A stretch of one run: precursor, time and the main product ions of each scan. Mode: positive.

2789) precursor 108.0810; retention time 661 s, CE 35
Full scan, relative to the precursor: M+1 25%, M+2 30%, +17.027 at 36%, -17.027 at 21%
[108.0811 | 100; 103.9012 | 1; 88.1217 | 1; 88.0931 | 1; 66.9180 | 1; 51.9047 | 1]

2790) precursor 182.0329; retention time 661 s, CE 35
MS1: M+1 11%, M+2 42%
[159.0170 | 20; 154.0105 | 3; 141.0065 | 11; 136.0011 | 100; 117.9907 | 80; 99.9803 | 13; 99.9711 | 3; 58.9541 | 8]

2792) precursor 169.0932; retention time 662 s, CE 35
[169.0932 | 41; 151.9788 | 13; 151.0826 | 42; 146.0104 | 3; 133.9681 | 7; 125.1075 | 3; 124.0065 | 69; 122.0846 | 70; 105.9959 | 5; 104.0742 | 100; 102.0224 | 4; 91.9579 | 3; 75.0762 | 4; 74.9316 | 18]

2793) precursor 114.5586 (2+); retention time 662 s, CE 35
[217.3395 | 11; 217.3267 | 16; 98.0971 | 10; 97.0846 | 7; 97.0651 | 7; 96.0813 | 13; 79.0548 | 16; 72.0815 | 100; 70.0658 | 6; 69.0705 | 14; 68.0501 | 7; 59.0611 | 9; 58.0659 | 8; 55.0550 | 9]

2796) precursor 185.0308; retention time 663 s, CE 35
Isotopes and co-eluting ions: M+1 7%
[162.0427 | 4; 162.0151 | 25; 161.9300 | 4; 161.0143 | 11; 157.0048 | 7; 144.0048 | 9; 143.0039 | 7; 138.9987 | 100; 137.9983 | 65; 120.9883 | 55; 119.9879 | 26; 95.0496 | 5; 61.9520 | 5; 60.9512 | 4]

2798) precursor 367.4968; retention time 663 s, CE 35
[359.3592 | 33; 218.9130 | 100; 206.2603 | 31; 149.1024 | 31; 115.1235 | 32; 101.8598 | 33; 74.9317 | 32; 51.9194 | 30]

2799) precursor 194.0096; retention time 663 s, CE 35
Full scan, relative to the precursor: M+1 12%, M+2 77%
[147.0802 | 8; 135.0441 | 73; 123.0113 | 30; 105.8698 | 6; 104.0250 | 10; 76.0303 | 11; 75.0268 | 15; 74.1012 | 6; 74.0325 | 9; 73.0292 | 8; 72.0814 | 100; 70.0063 | 7; 58.0659 | 19; 56.9732 | 6]

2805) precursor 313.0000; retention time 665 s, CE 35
[308.0574 | 30; 284.8694 | 18; 266.8269 | 20; 251.9940 | 22; 220.0969 | 61; 213.9559 | 25; 211.9572 | 17; 193.1344 | 17; 190.9389 | 26; 176.0257 | 21; 158.0147 | 17; 153.0095 | 20; 149.0235 | 37; 91.0548 | 100]

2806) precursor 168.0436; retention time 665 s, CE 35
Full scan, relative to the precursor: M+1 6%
[168.0438 | 17; 163.0381 | 34; 163.0199 | 27; 145.0277 | 100; 145.0095 | 20; 143.0485 | 8; 140.0222 | 18; 140.0041 | 10; 125.0381 | 8; 122.0118 | 34; 121.9936 | 7; 120.0326 | 68; 102.0223 | 82; 84.0118 | 9]

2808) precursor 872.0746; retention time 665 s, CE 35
[757.8956 | 61; 562.0129 | 58; 453.0254 | 65; 427.9432 | 62; 402.3963 | 71; 365.0723 | 52; 347.9580 | 60; 338.0500 | 100; 276.6936 | 54; 72.9232 | 53]

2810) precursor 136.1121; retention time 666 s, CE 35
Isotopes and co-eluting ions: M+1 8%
[136.1121 | 100; 121.0887 | 2]

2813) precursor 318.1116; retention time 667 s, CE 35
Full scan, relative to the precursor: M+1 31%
[318.1123 | 33; 313.1062 | 100; 295.0958 | 87; 290.0903 | 87; 288.0742 | 22; 272.0799 | 24; 272.0436 | 21; 270.0645 | 25; 268.0487 | 16; 254.0323 | 31; 248.0435 | 59; 230.0332 | 19; 219.0165 | 7; 215.1210 | 60]

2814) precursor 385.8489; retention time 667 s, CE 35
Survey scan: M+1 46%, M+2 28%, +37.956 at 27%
[365.2645 | 59; 284.1265 | 46; 268.1790 | 47; 245.9009 | 60; 222.8848 | 100; 189.0392 | 42; 62.0070 | 44]

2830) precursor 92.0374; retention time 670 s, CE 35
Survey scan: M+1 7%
[92.0373 | 9; 65.0267 | 24; 62.9051 | 6; 52.0190 | 100]

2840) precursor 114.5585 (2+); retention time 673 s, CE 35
[221.1819 | 6; 221.1716 | 4; 150.9764 | 6; 98.0969 | 11; 97.0653 | 5; 96.0812 | 10; 85.0766 | 9; 79.0549 | 6; 72.0815 | 100; 70.2377 | 4; 70.0657 | 6; 69.0705 | 10; 59.0611 | 9; 55.0550 | 9]

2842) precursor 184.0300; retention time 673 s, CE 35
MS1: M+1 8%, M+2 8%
[184.0297 | 3; 179.0238 | 4; 161.0294 | 4; 161.0141 | 22; 156.0077 | 8; 155.0072 | 3; 143.0189 | 3; 143.0036 | 11; 137.9982 | 100; 136.9965 | 3; 119.9878 | 59; 119.0192 | 2; 101.9774 | 4; 60.9512 | 7]

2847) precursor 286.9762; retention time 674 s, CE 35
[271.9113 | 32; 263.9853 | 100; 234.9579 | 32; 185.0621 | 28; 159.0079 | 30; 96.0704 | 26; 76.0937 | 24; 76.0895 | 30; 52.9957 | 23]

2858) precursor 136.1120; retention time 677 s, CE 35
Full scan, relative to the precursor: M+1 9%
[136.1121 | 100; 121.0888 | 2]

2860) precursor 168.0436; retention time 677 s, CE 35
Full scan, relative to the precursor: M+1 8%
[168.0435 | 14; 163.0382 | 35; 163.0201 | 33; 145.0278 | 100; 145.0095 | 29; 143.0485 | 6; 140.0223 | 17; 140.0039 | 10; 125.0378 | 7; 122.0119 | 33; 121.9938 | 11; 120.0327 | 60; 102.0223 | 77; 84.0119 | 7]

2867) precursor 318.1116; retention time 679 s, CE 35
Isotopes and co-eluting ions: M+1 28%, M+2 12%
[318.1120 | 20; 313.1063 | 100; 295.0958 | 70; 290.0903 | 75; 288.0745 | 17; 286.0594 | 6; 272.0796 | 18; 272.0438 | 14; 270.0644 | 18; 268.0492 | 8; 254.0332 | 25; 248.0435 | 44; 230.0331 | 12; 219.0171 | 12]

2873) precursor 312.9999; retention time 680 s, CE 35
[307.9375 | 19; 289.9415 | 17; 289.9257 | 13; 220.8144 | 34; 199.0412 | 47; 193.1340 | 12; 181.0307 | 36; 176.0253 | 93; 158.0151 | 55; 153.0094 | 42; 149.0236 | 35; 134.9992 | 30; 91.0547 | 100; 66.9505 | 11]

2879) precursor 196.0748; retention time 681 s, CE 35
[191.0693 | 7; 190.9690 | 18; 190.9566 | 10; 173.0590 | 9; 172.9584 | 100; 168.9868 | 6; 154.9478 | 16; 150.9765 | 10; 150.0437 | 4; 140.0822 | 3; 132.9658 | 6; 132.0325 | 8; 102.0225 | 5; 72.0815 | 7]

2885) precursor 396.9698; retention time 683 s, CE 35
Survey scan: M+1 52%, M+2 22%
[379.4573 | 7; 350.9533 | 7; 326.8882 | 9; 301.9748 | 13; 277.7010 | 7; 243.0983 | 7; 239.0207 | 10; 234.0158 | 12; 216.0058 | 30; 214.2280 | 100; 211.0002 | 10; 192.9897 | 27; 69.9022 | 9; 69.8997 | 7]

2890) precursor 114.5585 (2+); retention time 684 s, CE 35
[220.1595 | 14; 150.9766 | 24; 143.1906 | 5; 132.9662 | 9; 98.0969 | 17; 96.0812 | 12; 85.0765 | 13; 79.0549 | 12; 72.7183 | 5; 72.0815 | 100; 70.0658 | 8; 69.0706 | 11; 59.0611 | 8; 55.0550 | 11]

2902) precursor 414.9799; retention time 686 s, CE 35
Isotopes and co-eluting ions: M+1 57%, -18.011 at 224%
[379.2460 | 38; 363.8571 | 31; 353.0381 | 27; 311.6937 | 32; 285.3145 | 30; 274.9969 | 36; 251.9813 | 70; 163.0002 | 27; 136.9302 | 26; 127.1156 | 28; 120.1152 | 27; 119.0861 | 100; 104.0547 | 33; 83.0002 | 26]

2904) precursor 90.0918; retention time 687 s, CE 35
[90.0919 | 47; 83.9593 | 2; 73.0655 | 100; 72.0815 | 30; 55.0551 | 35]

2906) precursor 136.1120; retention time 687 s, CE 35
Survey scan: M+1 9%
[136.1121 | 100; 121.0889 | 2]

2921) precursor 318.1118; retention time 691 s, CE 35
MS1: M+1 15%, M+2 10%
[318.1121 | 25; 313.1063 | 100; 295.0959 | 68; 294.9247 | 7; 290.0903 | 74; 288.0745 | 19; 272.0794 | 16; 272.0437 | 14; 270.0642 | 22; 268.0487 | 8; 254.0332 | 23; 248.0436 | 49; 230.0329 | 14; 219.0169 | 9]

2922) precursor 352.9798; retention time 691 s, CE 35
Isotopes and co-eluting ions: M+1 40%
[301.6708 | 14; 262.1995 | 13; 260.1151 | 13; 239.0215 | 36; 234.0159 | 77; 216.0052 | 100; 210.9999 | 83; 192.9895 | 91; 123.1179 | 13; 112.9878 | 13; 89.0382 | 13; 62.0238 | 11]

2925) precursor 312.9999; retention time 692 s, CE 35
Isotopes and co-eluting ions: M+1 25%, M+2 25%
[307.9380 | 14; 289.9267 | 19; 220.8117 | 43; 218.7938 | 12; 204.1746 | 12; 199.0414 | 28; 193.1337 | 22; 181.0307 | 47; 176.0253 | 100; 158.0151 | 90; 153.0094 | 41; 149.0237 | 30; 134.9990 | 35; 91.0547 | 92]

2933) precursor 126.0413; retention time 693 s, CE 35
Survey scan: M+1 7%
[121.0360 | 65; 121.0152 | 61; 120.0327 | 77; 119.0360 | 32; 108.0117 | 43; 103.0257 | 65; 103.0194 | 10; 102.0223 | 100; 101.0252 | 41; 94.9030 | 9; 91.0688 | 9; 85.0513 | 12; 84.9275 | 12; 52.9901 | 9]

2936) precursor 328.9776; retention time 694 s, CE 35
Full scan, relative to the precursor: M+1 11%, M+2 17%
[315.0902 | 8; 302.9248 | 11; 293.2582 | 13; 276.9464 | 14; 214.2271 | 16; 214.2144 | 100]

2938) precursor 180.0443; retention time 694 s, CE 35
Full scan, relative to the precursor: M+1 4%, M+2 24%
[176.0254 | 53; 158.0149 | 37; 153.0094 | 100; 134.9989 | 100; 116.9886 | 7]

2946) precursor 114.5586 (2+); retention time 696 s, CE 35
[200.8999 | 5; 168.9870 | 5; 150.9763 | 21; 132.9659 | 10; 98.0968 | 18; 96.0811 | 12; 86.0606 | 5; 85.0765 | 9; 79.0548 | 9; 72.0814 | 100; 70.0658 | 9; 69.0704 | 10; 59.0609 | 5; 55.0550 | 10]

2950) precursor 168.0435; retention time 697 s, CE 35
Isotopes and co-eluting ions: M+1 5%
[168.0437 | 19; 163.0382 | 36; 163.0200 | 24; 145.0277 | 100; 145.0096 | 23; 143.0486 | 8; 140.0223 | 14; 140.0041 | 9; 125.0380 | 10; 122.0119 | 31; 121.9938 | 7; 120.0327 | 68; 102.0223 | 83; 84.0119 | 7]

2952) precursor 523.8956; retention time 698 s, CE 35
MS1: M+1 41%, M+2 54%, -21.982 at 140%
[517.9513 | 33; 455.0756 | 39; 382.7935 | 36; 382.0043 | 40; 337.9342 | 33; 296.8891 | 33; 276.0844 | 33; 272.9618 | 100; 265.2263 | 38; 226.8458 | 34; 180.0640 | 39; 88.0759 | 30; 72.9906 | 30]

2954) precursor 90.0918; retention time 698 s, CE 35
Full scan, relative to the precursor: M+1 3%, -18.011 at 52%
[90.0919 | 45; 73.0655 | 100; 72.0815 | 41; 70.0659 | 3; 55.0550 | 41]

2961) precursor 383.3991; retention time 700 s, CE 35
[334.9270 | 12; 308.9350 | 15; 289.9282 | 16; 272.2788 | 16; 267.9577 | 17; 266.9573 | 46; 248.9470 | 15; 215.0733 | 100; 215.0608 | 29; 193.1342 | 18; 191.1957 | 12; 72.8950 | 13; 69.8822 | 12; 66.9263 | 12]

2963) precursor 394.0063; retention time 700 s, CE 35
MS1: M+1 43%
[379.2570 | 27; 274.9591 | 100; 211.0001 | 26; 195.1227 | 24; 192.9895 | 26; 109.9785 | 22; 76.0188 | 18; 76.0117 | 21; 66.9726 | 25]

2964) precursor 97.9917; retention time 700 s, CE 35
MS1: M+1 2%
[56.9656 | 100]

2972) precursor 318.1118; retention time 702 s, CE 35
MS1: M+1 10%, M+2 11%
[318.1121 | 22; 313.1064 | 100; 295.0959 | 75; 290.0904 | 78; 288.0747 | 11; 272.0800 | 18; 272.0437 | 19; 270.0646 | 23; 268.0490 | 11; 254.0331 | 26; 248.0437 | 46; 230.0332 | 12; 219.0171 | 11; 201.0063 | 8]

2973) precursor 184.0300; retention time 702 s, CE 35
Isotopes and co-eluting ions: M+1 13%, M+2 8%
[179.0239 | 25; 178.0229 | 7; 161.0407 | 12; 161.0139 | 27; 156.0078 | 52; 155.0070 | 21; 143.0040 | 7; 137.9979 | 100; 136.9964 | 16; 119.9880 | 32; 118.0352 | 6; 117.0509 | 7; 111.0556 | 7; 110.0841 | 8]

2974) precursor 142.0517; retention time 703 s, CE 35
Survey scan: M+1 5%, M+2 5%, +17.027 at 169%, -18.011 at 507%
[137.0021 | 44; 136.9965 | 100; 136.0009 | 10; 118.9915 | 14; 118.9678 | 9; 109.1036 | 10; 101.0255 | 13; 96.0530 | 11; 93.9420 | 8; 86.1181 | 9; 59.9549 | 14]

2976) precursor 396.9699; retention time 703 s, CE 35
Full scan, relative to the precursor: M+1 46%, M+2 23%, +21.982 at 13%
[332.9147 | 25; 326.8849 | 32; 239.0220 | 28; 234.0162 | 66; 226.8403 | 29; 216.0056 | 100; 210.9999 | 47; 193.8232 | 26; 192.9895 | 90; 187.1513 | 24; 170.8991 | 25; 168.1036 | 23; 121.0760 | 26; 103.9693 | 23]

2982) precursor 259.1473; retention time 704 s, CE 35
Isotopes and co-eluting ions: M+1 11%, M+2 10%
[244.1050 | 19; 235.9921 | 92; 230.9866 | 6; 217.9816 | 3; 213.1638 | 3; 213.0873 | 5; 212.9761 | 100; 194.9661 | 7; 185.0922 | 6; 184.0841 | 22; 175.1116 | 3; 141.9816 | 3; 105.1109 | 20; 104.1073 | 14]

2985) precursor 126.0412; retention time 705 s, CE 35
[121.0362 | 75; 121.0151 | 70; 120.0326 | 78; 120.0145 | 13; 119.0357 | 50; 108.0116 | 14; 103.0256 | 94; 102.0223 | 100; 101.0254 | 57; 85.0515 | 13; 84.9276 | 12; 55.0723 | 9; 51.9460 | 9]

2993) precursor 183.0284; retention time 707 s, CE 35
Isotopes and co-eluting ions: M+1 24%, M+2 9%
[183.0280 | 5; 178.0229 | 52; 166.1340 | 5; 160.0123 | 33; 155.0069 | 100; 154.0102 | 4; 153.0095 | 3; 136.9964 | 82; 136.0000 | 4; 134.9991 | 2; 118.9914 | 2; 118.9862 | 4; 110.0717 | 8]

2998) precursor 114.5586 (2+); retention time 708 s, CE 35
[216.4988 | 28; 168.9869 | 5; 150.9766 | 18; 132.9660 | 12; 98.0969 | 16; 96.0813 | 6; 86.0970 | 5; 85.0765 | 11; 79.0548 | 13; 72.0815 | 100; 70.0658 | 6; 69.0706 | 9; 68.0502 | 5; 55.0551 | 8]

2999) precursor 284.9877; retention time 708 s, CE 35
[150.9763 | 100; 91.1080 | 81; 67.0177 | 76; 66.9308 | 75]

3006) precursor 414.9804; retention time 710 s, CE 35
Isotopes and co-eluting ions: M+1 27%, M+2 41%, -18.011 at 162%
[344.9738 | 27; 277.0624 | 24; 274.9966 | 57; 251.9806 | 100; 241.9069 | 27; 233.9704 | 26; 226.8275 | 31; 153.0601 | 23; 142.9323 | 26; 119.0858 | 92; 105.0559 | 24; 73.0958 | 25; 59.9272 | 22]

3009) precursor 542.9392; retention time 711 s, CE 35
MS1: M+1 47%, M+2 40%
[379.7497 | 60; 360.0170 | 40; 291.9603 | 89; 261.3273 | 43; 250.9804 | 100; 152.1201 | 44; 122.9297 | 48; 104.1095 | 40; 60.0336 | 42; 58.0831 | 35]

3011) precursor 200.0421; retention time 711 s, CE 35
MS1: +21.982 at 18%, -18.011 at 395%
[200.0428 | 17; 194.9864 | 43; 177.0262 | 100; 176.9511 | 12; 176.0257 | 14; 171.9766 | 15; 159.0157 | 63; 154.0104 | 72; 153.9758 | 12; 153.9661 | 14; 152.9738 | 22; 150.9767 | 17; 135.9997 | 69; 134.9990 | 13]

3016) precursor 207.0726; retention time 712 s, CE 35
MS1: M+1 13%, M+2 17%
[171.0222 | 10; 166.0464 | 21; 161.0409 | 33; 157.0253 | 10; 155.8404 | 9; 143.0301 | 100; 118.0353 | 23; 100.0247 | 26]

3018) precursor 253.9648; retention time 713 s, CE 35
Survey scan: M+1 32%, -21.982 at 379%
[253.9643 | 16; 249.0419 | 10; 248.9469 | 52; 230.9487 | 100; 213.9403 | 6; 212.9383 | 93; 192.1250 | 5; 186.0993 | 6; 176.0261 | 6; 146.0728 | 5; 69.8848 | 5]

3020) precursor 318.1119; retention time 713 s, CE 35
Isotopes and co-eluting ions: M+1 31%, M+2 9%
[318.1115 | 19; 313.1065 | 100; 295.0958 | 67; 290.0905 | 75; 288.0748 | 17; 286.0590 | 6; 272.0798 | 21; 272.0439 | 13; 270.0647 | 16; 268.0489 | 9; 254.0331 | 24; 248.0436 | 47; 230.0332 | 15; 219.0168 | 8]

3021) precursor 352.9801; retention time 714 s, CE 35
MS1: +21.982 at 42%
[331.3573 | 11; 326.8858 | 25; 239.0214 | 25; 234.0160 | 60; 216.0049 | 77; 210.9996 | 68; 192.9894 | 100; 168.0553 | 11; 124.8609 | 10; 101.9679 | 13; 99.9479 | 11; 91.0771 | 11]

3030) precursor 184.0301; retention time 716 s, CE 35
[179.0237 | 30; 161.0408 | 17; 161.0137 | 30; 156.0078 | 60; 155.0069 | 23; 143.0036 | 7; 137.9979 | 100; 136.9964 | 17; 136.0455 | 6; 135.0614 | 7; 119.9879 | 28; 118.0353 | 8; 117.0513 | 9; 111.0555 | 7]

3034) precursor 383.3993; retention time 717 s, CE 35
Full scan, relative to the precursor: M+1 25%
[379.9208 | 36; 365.3878 | 35; 308.9355 | 70; 301.9791 | 44; 290.9250 | 100; 289.9729 | 33; 284.1142 | 33; 272.0063 | 35; 267.9581 | 81; 266.9579 | 99; 249.9475 | 36; 193.1333 | 41; 162.9148 | 35; 87.0902 | 31]

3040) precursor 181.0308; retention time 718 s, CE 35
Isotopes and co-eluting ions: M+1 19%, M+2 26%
[181.0308 | 3; 176.0254 | 53; 158.0149 | 33; 153.0094 | 100; 134.9989 | 96; 116.9885 | 6]

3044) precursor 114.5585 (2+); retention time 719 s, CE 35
[219.9526 | 15; 168.9870 | 6; 150.9767 | 29; 132.9661 | 10; 98.0969 | 16; 97.0654 | 5; 96.0814 | 15; 86.0844 | 6; 85.0767 | 8; 79.0549 | 16; 72.0815 | 100; 70.0659 | 5; 69.0706 | 9; 55.0550 | 9]

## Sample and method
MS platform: Q Exactive
Preparation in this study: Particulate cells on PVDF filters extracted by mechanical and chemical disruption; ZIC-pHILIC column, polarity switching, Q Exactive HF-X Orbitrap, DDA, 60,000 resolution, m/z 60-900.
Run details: time: 0 hours; treatment: 13C7,15N-labelled homarine; method: HILIC positive mode DDA; dose: 90 nM; material: marine particulate matter on filter; setting: Puget Sound seawater, 8 m depth, summer; latitude and longitude as deposited: 48.15 N, 123.01 W
Dataset: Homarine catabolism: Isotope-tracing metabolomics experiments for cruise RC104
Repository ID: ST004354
